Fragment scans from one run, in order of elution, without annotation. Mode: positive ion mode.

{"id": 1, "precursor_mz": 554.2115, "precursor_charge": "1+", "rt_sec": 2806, "mz": [222.9950,225.0781,241.1810,298.9661,354.8020,371.0790,373.0810,384.7360,385.7390,426.8330,427.8170,468.9460,469.9380,511.8880], "I": [1080,565,1144,521,490,478,468,3527,9999,1355,6381,710,4499,2531]}

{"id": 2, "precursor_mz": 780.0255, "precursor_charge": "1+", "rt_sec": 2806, "mz": [88.1200,102.0740,183.8420,359.4181,424.8811,466.8640,508.9040,523.6990,550.9660,555.8851,581.8541,582.8930,595.8300,597.4821], "I": [9315,2163,1684,1220,1296,1540,3147,2712,9999,2680,1760,7748,1522,2120]}

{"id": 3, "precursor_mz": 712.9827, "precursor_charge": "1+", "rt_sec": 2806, "mz": [353.8450,381.7520,397.0460,397.4890,420.9610,423.7880,465.8130,466.2090,480.9401,507.9020,511.7760,540.1371,576.0211,602.9990], "I": [3562,9999,3303,1885,1902,6235,7182,1866,2510,9979,1854,2868,6645,3386]}

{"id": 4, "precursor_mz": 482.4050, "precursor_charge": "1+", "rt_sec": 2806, "mz": [56.9591,88.0731,89.0340,133.0550,184.0271,224.0461,239.1530,278.3360,283.1670,356.0030,370.7180,398.7680,422.2080,465.4160], "I": [2754,1071,3382,4545,1824,1418,1173,992,9999,1070,1515,1167,1593,1782]}

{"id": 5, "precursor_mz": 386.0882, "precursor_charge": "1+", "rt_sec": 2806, "mz": [73.0461,91.0081,99.0390,102.1060,149.0480,167.0271,221.0710,225.0070,227.0690,239.0230,280.9810,295.0991,299.0291,356.7660], "I": [1106,1321,1784,235,1413,1092,2988,7104,1235,3933,424,1120,1959,9999]}

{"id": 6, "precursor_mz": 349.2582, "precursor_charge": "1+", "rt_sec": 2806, "mz": [56.9250,59.0730,81.1080,99.0501,119.1351,123.0890,125.0371,135.0351,147.0880,149.0450,167.1241,213.1370,228.9740,261.0910], "I": [3327,632,594,1078,911,893,626,622,9999,1632,831,662,5048,1155]}

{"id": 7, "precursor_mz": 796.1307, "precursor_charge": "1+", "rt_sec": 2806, "mz": [102.0441,103.1430,184.0940,384.7431,426.6570,454.2831,468.9360,510.8460,525.9170,553.0261,553.5320,557.8930,584.9891,585.4141], "I": [9999,526,1422,319,490,228,623,255,848,1445,283,348,882,287]}

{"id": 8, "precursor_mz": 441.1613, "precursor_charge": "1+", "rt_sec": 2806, "mz": [81.1091,87.9911,88.9270,99.0141,102.0260,159.0540,181.0561,352.0890,354.8300,356.6910,370.9030,381.2401], "I": [265,277,226,9999,810,479,272,3237,247,1857,613,614]}

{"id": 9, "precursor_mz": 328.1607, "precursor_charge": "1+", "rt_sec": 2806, "mz": [56.9960,68.9850,73.0760,91.0250,99.0150,111.0400,154.0071,220.7720,221.1160,225.0200,226.9410,239.0551,252.2141,310.2271], "I": [620,359,782,602,2184,405,386,372,5380,2539,321,9999,433,320]}

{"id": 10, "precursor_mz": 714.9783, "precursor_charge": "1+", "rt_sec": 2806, "mz": [355.8770,383.8741,398.6970,425.7980,467.8480,482.8900,509.9610,513.8041,541.9600,548.7911,577.9510,590.9910,605.0650,714.9741], "I": [2585,5146,3618,6806,2184,4379,9999,4699,4636,1850,6508,2873,5356,2253]}

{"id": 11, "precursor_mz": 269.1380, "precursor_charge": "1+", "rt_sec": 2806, "mz": [54.8950,56.9761,69.0800,71.0841,83.0731,84.9950,98.9450,100.0410,109.1280,153.9521,158.0660,168.0360,214.0571,228.1520], "I": [4355,4580,1090,1947,881,1006,9999,4191,914,891,2732,925,943,1216]}

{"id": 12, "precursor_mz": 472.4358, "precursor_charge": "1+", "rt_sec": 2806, "mz": [74.1021,88.0010,184.9201,203.2021,231.1020,356.4410,356.7980,370.1001,374.9711,384.7930,388.3871,402.6980,403.0260,454.1090], "I": [6777,8705,2712,2038,9008,3559,3571,1909,1957,9999,2303,2998,1904,2025]}

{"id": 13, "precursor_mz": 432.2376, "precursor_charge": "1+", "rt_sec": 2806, "mz": [68.9380,72.9820,74.0000,81.1110,88.0680,119.1190,128.9991,133.0870,134.9871,295.1950,312.3361,361.9691,397.2121,404.0240], "I": [715,543,766,410,603,9999,476,560,2956,315,537,1642,615,364]}

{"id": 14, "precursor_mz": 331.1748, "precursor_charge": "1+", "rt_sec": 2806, "mz": [56.9480,70.9380,81.0360,85.0470,90.9700,95.0991,99.0561,107.8821,109.0650,116.9900,177.0560,229.0650,270.9961,313.1671], "I": [1448,487,494,655,1035,619,9999,600,832,702,543,2715,2617,575]}

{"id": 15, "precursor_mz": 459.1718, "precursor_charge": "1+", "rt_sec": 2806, "mz": [72.9020,149.0791,149.9921,158.9400,166.9840,221.0011,221.9330,225.0010,226.0570,239.1570,240.0790,299.1040,300.0461,383.3940], "I": [3247,6503,3020,4680,8266,3249,3237,7782,9999,4956,9145,5732,5331,7182]}

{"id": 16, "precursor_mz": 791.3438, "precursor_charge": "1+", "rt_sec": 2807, "mz": [102.1240,142.1840,184.0220,202.1880,271.3070,273.0821,314.1740,315.2780,481.0951,483.5900,521.6490,651.7601,774.4310,775.3420], "I": [1579,470,9999,447,476,522,1848,5839,453,691,459,677,731,1587]}

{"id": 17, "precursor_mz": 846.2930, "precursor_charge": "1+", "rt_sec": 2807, "mz": [149.0121,221.0500,225.1280,239.0060,286.1200,295.0831,299.0811,368.9250,523.1310,523.9210,549.5161,570.7270,573.6421,680.1190], "I": [2433,5244,7953,9999,7157,5903,7865,5820,2431,2137,5908,2032,3606,1985]}

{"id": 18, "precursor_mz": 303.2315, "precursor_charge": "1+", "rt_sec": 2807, "mz": [56.9680,88.0340,95.0300,99.0540,99.9690,104.9910,109.1270,120.9900,123.0830,135.0910,149.0660,219.1511,243.1160,257.2070], "I": [1460,1819,1435,9999,3686,1389,1998,2030,2602,1667,2739,2153,1892,2210]}

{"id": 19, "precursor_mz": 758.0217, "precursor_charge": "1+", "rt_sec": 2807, "mz": [72.9710,167.0260,184.0681,239.0100,281.0081,299.1570,354.9960,356.8080,359.0060,384.9500,415.0440,429.0201,503.0781,552.8150], "I": [787,827,9999,1205,763,5844,1404,917,2859,731,1975,1904,685,1121]}

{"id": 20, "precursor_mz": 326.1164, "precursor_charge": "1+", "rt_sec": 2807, "mz": [57.0640,58.9530,71.0530,83.0101,87.9990,89.0300,96.9650,111.0231,117.1071,121.1480,183.1070,238.1181,242.0150,284.0100], "I": [3703,5483,1689,867,1471,1400,509,848,684,2438,1360,578,9999,735]}

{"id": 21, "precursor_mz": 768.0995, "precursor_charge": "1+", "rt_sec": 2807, "mz": [73.9560,88.0600,101.9840,184.1150,344.8281,428.8941,525.9561,528.7651,552.9780,583.9220,584.9150,627.5641,648.6741,730.2770], "I": [1186,979,1554,9999,938,762,2717,801,5556,771,869,1290,887,906]}

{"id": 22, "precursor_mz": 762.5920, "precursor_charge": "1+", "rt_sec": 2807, "mz": [86.0370,184.0571,185.0520,186.0140], "I": [345,9999,2585,1105]}

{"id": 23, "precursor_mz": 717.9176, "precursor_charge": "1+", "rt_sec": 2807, "mz": [184.0290,358.7370,400.7500,428.8070,470.8020,485.7650,495.8120,512.8240,516.7220,523.8930,565.9600,580.8860,594.1021,607.9460], "I": [3862,4880,7826,9740,7094,5942,4301,9999,4816,5585,8915,4858,3742,6088]}

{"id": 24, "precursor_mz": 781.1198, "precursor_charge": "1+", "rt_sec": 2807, "mz": [89.0621,102.0521,146.9030,183.9910,425.9100,467.6841,509.9690,524.7770,551.9241,552.2990,582.9501,583.9260,598.7141,722.4930], "I": [2776,2722,3767,9174,3513,2042,4455,2903,9999,4148,1886,7070,1963,2610]}

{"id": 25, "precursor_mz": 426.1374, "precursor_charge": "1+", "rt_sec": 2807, "mz": [56.9610,88.0150,101.0550,229.0040,270.8400,271.2220,284.7090,289.1261,348.9740,354.9000,355.7950,369.8081,383.8570,408.4990], "I": [580,396,1708,3899,1673,1623,422,391,1681,644,9999,649,2120,373]}

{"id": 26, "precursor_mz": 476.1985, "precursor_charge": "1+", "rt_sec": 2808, "mz": [88.1160,141.9630,148.8970,167.0170,220.9740,222.1780,222.9640,227.0360,227.9610,239.9950,241.1371,298.1420,301.9520,372.1330], "I": [9999,9774,3335,4016,2934,3779,2981,4238,3015,4775,5620,3520,6113,6528]}

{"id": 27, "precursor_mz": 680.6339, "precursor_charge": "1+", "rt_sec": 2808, "mz": [88.0120,360.7750,436.4991,439.0770,495.1540,515.0190,529.6551,551.3030,556.9130,607.3730,662.6530,663.3571,663.6790,680.6360], "I": [973,732,556,472,1280,584,592,3012,1033,2712,1640,707,1029,9999]}

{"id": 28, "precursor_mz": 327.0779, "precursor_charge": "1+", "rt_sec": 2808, "mz": [69.0030,72.9780,98.9860,102.1210,111.1330,152.9381,154.0680,221.0950,224.9960,227.0070,229.0411,234.1530,239.0620,251.9790], "I": [512,778,2314,749,659,467,487,8681,3344,1617,557,600,9999,560]}

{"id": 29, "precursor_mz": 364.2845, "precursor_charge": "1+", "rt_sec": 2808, "mz": [56.9600,60.0640,85.0920,89.0400,102.0810,102.9621,107.0300,123.0731,146.9110,148.9790,149.9921,195.0921,304.0001,329.1420], "I": [5180,903,897,784,3576,1428,986,1145,786,9999,3672,911,944,745]}

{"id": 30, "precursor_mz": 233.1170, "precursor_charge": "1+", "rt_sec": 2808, "mz": [56.9610,59.0670,69.0861,93.0400,95.0720,105.0950,120.9490,131.0800,159.0381,172.9760,176.9601,178.0271,205.1630,215.0820], "I": [9999,5048,5756,4337,6915,4282,4144,4435,5113,3908,7943,5069,4184,6850]}

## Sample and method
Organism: Homo sapiens
Mass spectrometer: Orbitrap Eclipse
Material: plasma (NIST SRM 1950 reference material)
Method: MS/MS in quadrupole linear ion trap
Project: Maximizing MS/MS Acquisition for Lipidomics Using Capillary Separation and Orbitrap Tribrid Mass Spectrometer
